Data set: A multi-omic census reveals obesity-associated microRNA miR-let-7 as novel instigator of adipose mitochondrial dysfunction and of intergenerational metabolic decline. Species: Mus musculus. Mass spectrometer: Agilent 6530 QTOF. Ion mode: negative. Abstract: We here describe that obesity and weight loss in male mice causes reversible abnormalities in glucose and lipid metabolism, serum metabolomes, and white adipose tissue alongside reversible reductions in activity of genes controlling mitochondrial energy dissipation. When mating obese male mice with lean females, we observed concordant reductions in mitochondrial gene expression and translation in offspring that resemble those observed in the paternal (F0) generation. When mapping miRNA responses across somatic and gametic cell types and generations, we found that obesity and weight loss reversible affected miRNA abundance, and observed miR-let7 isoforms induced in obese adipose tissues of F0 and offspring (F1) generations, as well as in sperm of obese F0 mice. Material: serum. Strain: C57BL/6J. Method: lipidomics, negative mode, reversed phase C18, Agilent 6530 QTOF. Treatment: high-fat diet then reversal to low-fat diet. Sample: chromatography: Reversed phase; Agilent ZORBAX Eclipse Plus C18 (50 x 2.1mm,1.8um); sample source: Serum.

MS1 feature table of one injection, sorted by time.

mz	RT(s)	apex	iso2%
422.141	172	1.7e3	-
319.228	172	1.5e3	-
479.371	173	3.2e3	-
223.134	173	1.4e3	-
844.531	173	1.3e3	-
121.029	174	1.3e3	-
575.335	174	1.1e3	-
551.030	175	2.0e3	-
636.421	175	1.9e3	-
620.999	175	1.4e3	-
352.210	175	1.2e3	-
847.536	175	1.1e3	-
113.070	175	3.1e3	-
130.943	175	1.4e3	-
415.215	176	1.2e3	-
221.009	176	1.1e3	-
574.410	176	2.0e3	-
627.016	176	2.0e3	-
633.034	177	1.5e3	-
709.019	177	1.4e3	-
685.436	177	1.2e3	-
158.937	177	1.1e3	-
541.370	177	1.1e3	-
311.167	177	1.4e3	-
373.007	177	1.3e3	-
508.353	178	2.2e3	-
703.002	178	1.3e3	-
624.389	178	1.3e3	-
195.082	178	1.3e3	-
101.933	178	1.2e3	-
482.145	178	1.1e3	-
576.427	179	2.6e3	-
687.414	179	3.0e3	-
685.433	179	2.2e3	-
792.861	179	1.5e3	-
155.004	179	1.4e3	-
983.009	179	1.3e3	-
305.220	180	1.9e3	-
319.236	180	1.8e3	-
735.465	180	1.4e3	-
803.508	180	1.2e3	-
203.032	180	1.1e3	-
741.233	181	2.4e3	-
557.451	181	1.6e3	-
639.454	181	1.5e3	-
402.999	181	1.1e3	-
323.220	181	2.7e3	-
479.255	181	2.4e3	-
352.218	181	1.7e3	-
395.200	181	1.7e3	-
747.250	181	1.6e3	-
335.034	181	1.3e3	-
393.265	181	1.1e3	-
313.190	182	3.3e3	-
1051.668	182	2.8e3	-
1176.236	182	2.6e3	-
397.246	182	2.6e3	-
887.661	182	2.2e3	-
405.222	182	2.1e3	-
340.124	182	2.1e3	-
555.212	182	1.9e3	-
493.256	182	1.9e3	-
1057.684	182	1.8e3	-
253.031	182	1.8e3	-
675.460	182	1.4e3	-
146.972	182	1.4e3	-
689.460	182	1.4e3	-
297.083	182	1.3e3	-
618.447	182	1.2e3	-
767.443	182	1.2e3	-
577.423	182	1.1e3	-
861.468	182	3.4e3	-
351.222	182	3.0e3	-
975.681	182	2.9e3	-
449.246	182	2.5e3	-
596.365	182	2.4e3	-
937.454	182	2.3e3	-
969.665	182	2.2e3	-
225.004	182	1.7e3	-
422.218	182	1.7e3	-
713.435	182	1.7e3	-
631.428	182	1.7e3	-
1133.673	182	1.6e3	-
375.179	182	1.5e3	-
1019.457	182	1.4e3	-
403.122	182	1.3e3	-
118.969	182	1.3e3	-
559.199	182	1.2e3	-
571.215	182	1.2e3	-
315.187	182	1.2e3	-
1139.686	182	1.2e3	-
341.109	183	3.2e3	-
517.216	183	2.6e3	-
422.131	183	2.2e3	-
454.118	183	1.9e3	-
401.133	183	1.9e3	-
943.470	183	1.7e3	-
477.198	183	1.5e3	-
653.212	183	1.1e3	-
351.225	183	3.1e3	-
597.364	183	1.9e3	-
430.156	183	1.4e3	-
276.991	184	2.9e3	-
258.242	184	1.9e3	-
531.252	184	1.6e3	-
487.224	184	1.6e3	-
599.224	184	1.3e3	-
482.153	184	1.3e3	-
320.996	184	1.2e3	-
473.278	184	1.2e3	-
643.237	184	1.1e3	-
735.216	184	1.1e3	-
171.093	184	1.2e3	-
447.343	185	1.8e3	-
358.996	185	1.5e3	-
445.331	185	1.4e3	-
823.235	185	1.3e3	-
665.465	185	1.3e3	-
374.990	185	1.2e3	-
423.141	185	1.1e3	-
469.258	186	2.6e3	-
209.003	186	1.5e3	-
551.255	186	1.1e3	-
641.416	186	3.3e3	-
415.305	186	1.7e3	-
490.285	186	1.2e3	-
325.183	186	1.2e3	-
627.017	187	1.9e3	-
510.340	187	1.9e3	-
242.176	187	1.7e3	-
655.418	187	1.6e3	-
300.010	187	1.1e3	-
417.318	187	3.2e3	-
224.023	187	2.8e3	-
217.121	187	1.7e3	-
423.145	187	1.3e3	-
234.974	187	1.3e3	-
195.083	187	1.3e3	-
306.026	188	2.2e3	-
233.029	188	1.5e3	-
473.206	188	1.4e3	-
138.019	188	1.3e3	-
619.394	188	1.3e3	-
709.021	188	1.1e3	-
620.451	188	2.9e3	-
499.170	188	2.3e3	-
239.097	188	2.2e3	-
759.491	188	1.9e3	-
266.149	188	1.1e3	-
373.010	189	1.3e3	-
620.998	189	1.1e3	-
551.030	189	2.0e3	-
618.438	189	1.4e3	-
422.135	190	1.7e3	-
493.254	191	2.5e3	-
633.481	191	3.2e3	-
559.467	191	2.5e3	-
723.469	191	1.7e3	-
593.448	191	1.4e3	-
641.467	192	2.9e3	-
715.478	192	2.4e3	-
686.249	192	1.6e3	-
443.244	192	1.1e3	-
776.544	192	2.8e3	27
495.366	192	2.7e3	-
604.246	192	2.3e3	-
603.443	192	1.5e3	-
335.030	192	1.2e3	-
500.222	192	1.1e3	-
581.228	193	2.3e3	-
341.201	193	2.0e3	-
670.479	193	1.6e3	-
914.507	193	1.6e3	-
585.216	193	1.4e3	-
721.458	193	1.3e3	-
1217.736	193	1.2e3	-
983.470	193	1.1e3	-
679.229	193	1.1e3	-
779.504	193	1.1e3	-
1202.252	193	3.1e3	-
623.374	193	2.8e3	-
421.210	193	2.7e3	-
780.539	193	2.5e3	25
1135.732	193	2.4e3	36
601.456	193	2.2e3	-
503.212	193	1.7e3	-
513.242	193	1.6e3	-
1351.947	193	1.3e3	-
775.495	193	1.3e3	-
403.120	193	1.2e3	-
1269.941	193	1.2e3	-
883.704	193	1.1e3	-
990.486	193	1.1e3	-
352.215	193	1.1e3	-
1129.716	194	3.3e3	38
475.263	194	3.2e3	-
116.971	194	3.0e3	-
543.231	194	2.6e3	29
557.267	194	2.1e3	-
727.495	194	2.0e3	-
155.002	194	1.8e3	-
1211.720	194	1.5e3	-
1193.958	194	1.4e3	-
101.006	194	1.4e3	-
995.504	194	1.4e3	-
1275.962	194	1.2e3	-
597.228	194	1.1e3	-
288.010	194	1.1e3	-
809.490	194	1.1e3	-
683.461	194	2.7e3	-
765.466	194	2.0e3	-
394.263	194	1.5e3	-
482.148	194	1.2e3	-
847.486	194	1.2e3	-
113.100	194	1.2e3	-
505.267	195	2.7e3	-
609.482	195	2.3e3	-
989.483	195	2.0e3	-
691.471	195	1.8e3	-
340.209	195	1.4e3	-
424.262	195	1.3e3	-
983.006	195	1.2e3	-
639.266	195	1.2e3	-
773.485	195	1.1e3	-
431.237	195	2.4e3	-
448.236	195	2.2e3	-
469.253	195	2.0e3	-
461.354	195	2.0e3	-
803.468	195	1.1e3	-
349.234	196	3.3e3	-
1203.253	196	1.3e3	-
761.232	196	1.1e3	-
321.000	196	1.1e3	-
597.382	196	2.3e3	-
767.248	196	2.1e3	-
647.417	196	2.0e3	-
417.314	196	1.6e3	-
625.237	196	1.4e3	-
345.261	196	1.2e3	-
791.490	196	1.1e3	-
849.251	197	1.3e3	-
449.360	197	2.1e3	-
773.265	197	1.6e3	-
397.229	197	1.3e3	-
619.416	197	1.2e3	-
465.308	198	1.7e3	-
477.353	198	1.2e3	-
171.096	199	1.1e3	-
319.229	199	1.1e3	-
327.230	199	1.1e3	-
632.454	200	2.2e3	-
437.266	200	1.7e3	-
765.763	200	1.6e3	-
388.030	200	1.4e3	-
849.536	200	1.3e3	-
472.355	200	1.2e3	-
536.385	200	2.5e3	-
473.359	200	1.1e3	-
209.006	201	1.3e3	-
446.202	202	3.2e3	-
544.382	202	2.0e3	-
731.471	202	1.8e3	-
673.447	202	1.3e3	-
607.427	202	2.4e3	-
790.564	202	2.0e3	-
306.027	202	1.6e3	-
373.009	202	1.3e3	-
642.436	203	2.9e3	-
495.268	203	1.9e3	-
983.015	203	1.2e3	-
501.235	203	1.1e3	-
181.069	203	1.5e3	-
449.355	203	1.1e3	-
672.448	204	2.9e3	-
747.469	204	1.5e3	-
239.094	204	2.4e3	-
423.146	204	1.3e3	-
335.031	204	1.1e3	-
381.227	204	1.1e3	-
671.449	205	2.1e3	-
810.553	205	1.1e3	-
614.443	206	2.5e3	-
401.133	206	1.2e3	-
225.007	206	1.6e3	-
234.975	207	1.1e3	-
291.006	207	1.9e3	-
305.226	207	1.7e3	-
471.270	207	1.3e3	-
638.438	208	2.8e3	-
672.455	208	1.5e3	-
423.151	208	1.3e3	-
358.998	208	1.1e3	-
195.081	208	1.5e3	-
373.011	209	1.3e3	-
423.146	209	1.2e3	-
688.460	209	1.2e3	-
154.999	210	1.5e3	-
664.453	210	1.4e3	-
397.230	210	1.3e3	-
283.032	211	1.5e3	-
138.018	211	1.3e3	-
685.396	211	1.2e3	-
620.995	211	1.3e3	-
202.029	211	1.2e3	-
621.436	211	1.2e3	-
684.887	212	1.4e3	-
703.443	212	1.3e3	-
389.288	213	2.5e3	-
377.266	213	1.6e3	-
659.432	213	2.5e3	-
710.426	213	2.3e3	-
291.199	214	1.5e3	-
639.411	214	1.4e3	-
598.449	214	1.3e3	-
221.006	214	1.1e3	-
738.456	214	2.4e3	-
820.463	214	1.5e3	-
732.438	214	1.1e3	-
627.424	215	1.8e3	-
648.482	216	1.6e3	-
513.377	216	1.1e3	-
628.458	217	2.5e3	-
305.218	217	1.6e3	-
270.250	217	1.1e3	-
203.029	217	1.1e3	-
281.382	217	1.1e3	-
646.469	217	1.1e3	-
179.057	217	1.1e3	-
782.484	217	1.1e3	-
239.093	217	3.1e3	-
619.746	217	1.1e3	-
113.070	218	2.8e3	-
446.200	218	2.5e3	-
155.006	219	1.6e3	-
462.366	219	1.2e3	-
423.310	220	1.9e3	-
687.465	220	1.1e3	-
631.478	220	2.2e3	-
233.027	220	1.9e3	-
422.140	220	1.4e3	-
905.626	221	1.3e3	-
195.083	221	1.3e3	-
160.973	221	1.1e3	-
383.315	221	1.3e3	-
253.029	222	1.1e3	-
776.544	222	1.1e3	-
677.432	222	2.0e3	-
101.001	223	1.9e3	-
501.240	223	1.5e3	-
795.520	223	1.4e3	36
419.237	223	3.4e3	-
523.255	223	3.1e3	-
792.544	223	2.3e3	35
753.523	223	1.6e3	-
423.139	223	1.4e3	-
775.278	223	1.3e3	-
311.169	223	1.2e3	-
835.526	223	1.2e3	-
171.095	223	1.2e3	-
671.516	224	3.0e3	-
687.260	224	2.2e3	-
693.278	224	2.2e3	-
306.025	224	2.1e3	-
381.236	224	2.0e3	-
753.517	224	1.9e3	-
395.277	224	1.7e3	-
769.262	224	1.4e3	-
379.251	224	1.4e3	-
423.146	224	1.3e3	-
851.265	224	1.2e3	-
605.258	224	2.5e3	-
669.459	224	1.6e3	-
358.996	224	1.5e3	-
482.149	224	1.2e3	-
368.241	225	2.1e3	-
291.195	225	1.7e3	-
351.248	225	1.7e3	-
269.086	225	1.1e3	-
320.999	225	1.1e3	-
533.306	225	1.7e3	-
223.138	225	1.5e3	-
635.452	226	1.3e3	-
333.277	226	3.0e3	-
415.304	226	1.9e3	-
340.125	226	1.4e3	-
401.134	226	1.1e3	-
398.297	227	2.4e3	-
583.399	227	1.4e3	-
227.127	227	1.8e3	-
855.503	228	2.6e3	-
644.488	228	1.4e3	-
727.508	228	1.3e3	-
794.560	228	1.5e3	-
283.031	228	1.5e3	-
158.937	228	1.2e3	-
778.520	229	2.2e3	29
792.577	229	2.1e3	-
217.117	229	1.8e3	-
353.203	229	1.7e3	-
253.031	229	1.3e3	-
